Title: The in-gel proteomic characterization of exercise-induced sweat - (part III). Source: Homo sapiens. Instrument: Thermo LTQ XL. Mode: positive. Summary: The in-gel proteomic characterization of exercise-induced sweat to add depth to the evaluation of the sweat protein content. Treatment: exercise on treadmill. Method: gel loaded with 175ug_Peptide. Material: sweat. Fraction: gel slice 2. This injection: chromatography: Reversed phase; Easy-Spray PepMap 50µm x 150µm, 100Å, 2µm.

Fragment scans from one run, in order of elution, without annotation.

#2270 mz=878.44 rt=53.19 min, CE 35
<peaks>
860.17; 100,
861.39; 63,
765.40; 37,
850.53; 35,
842.34; 20,
763.82; 18,
833.39; 14,
832.15; 12,
858.36; 9,
843.36; 8
</peaks>

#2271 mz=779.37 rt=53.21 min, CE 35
<peaks>
760.78; 100,
762.35; 94,
761.46; 81,
666.36; 42,
751.37; 41,
664.53; 41,
743.01; 38,
480.14; 27,
551.25; 25,
734.32; 23
</peaks>

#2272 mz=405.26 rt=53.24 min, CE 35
<peaks>
387.06; 100,
369.14; 11,
388.22; 9,
385.06; 6,
364.06; 6,
361.03; 6,
351.19; 5,
389.10; 4,
377.09; 4,
363.35; 3
</peaks>

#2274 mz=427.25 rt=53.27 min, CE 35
<peaks>
409.11; 100,
408.26; 23,
390.85; 21,
410.14; 16,
407.03; 12,
382.97; 11,
399.14; 9,
426.92; 8,
384.04; 6,
386.01; 6
</peaks>

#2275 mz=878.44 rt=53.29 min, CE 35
<peaks>
860.71; 100,
861.66; 88,
859.87; 87,
849.99; 34,
850.74; 33,
833.44; 30,
765.54; 30,
843.35; 23,
831.74; 20,
841.65; 18
</peaks>

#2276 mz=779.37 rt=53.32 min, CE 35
<peaks>
761.50; 100,
762.50; 79,
760.81; 63,
751.30; 45,
666.40; 43,
664.28; 30,
551.32; 29,
480.33; 24,
744.30; 23,
743.34; 22
</peaks>

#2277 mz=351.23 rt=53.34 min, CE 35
<peaks>
333.13; 100,
305.25; 24,
332.50; 14,
265.14; 11,
315.19; 10,
251.01; 8,
330.94; 6,
293.26; 6,
295.11; 6,
323.17; 5
</peaks>

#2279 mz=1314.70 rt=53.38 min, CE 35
<peaks>
1296.66; 100,
1297.75; 87,
914.59; 64,
785.62; 63,
1284.43; 43,
1295.73; 32,
1009.61; 27,
771.33; 26,
1280.06; 26,
1270.62; 25
</peaks>

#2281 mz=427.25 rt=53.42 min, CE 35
<peaks>
409.08; 100,
408.27; 19,
407.14; 14,
383.18; 12,
410.13; 11,
399.26; 11,
385.47; 10,
381.16; 10,
211.17; 9,
390.99; 9
</peaks>

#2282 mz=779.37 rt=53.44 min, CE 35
<peaks>
761.23; 100,
762.43; 63,
664.22; 29,
666.34; 24,
751.44; 23,
551.27; 21,
758.88; 21,
743.13; 20,
744.35; 15,
732.72; 14
</peaks>

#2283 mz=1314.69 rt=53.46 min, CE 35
<peaks>
1296.68; 100,
914.40; 53,
1297.77; 50,
1295.63; 40,
1284.97; 29,
1277.56; 24,
785.67; 18,
1279.81; 17,
915.09; 13,
1289.96; 13
</peaks>

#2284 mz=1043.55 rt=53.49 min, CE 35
<peaks>
1025.40; 100,
1024.46; 37,
785.57; 28,
914.43; 28,
1015.78; 23,
1007.05; 19,
1023.06; 18,
1026.73; 16,
996.62; 15,
878.85; 15
</peaks>
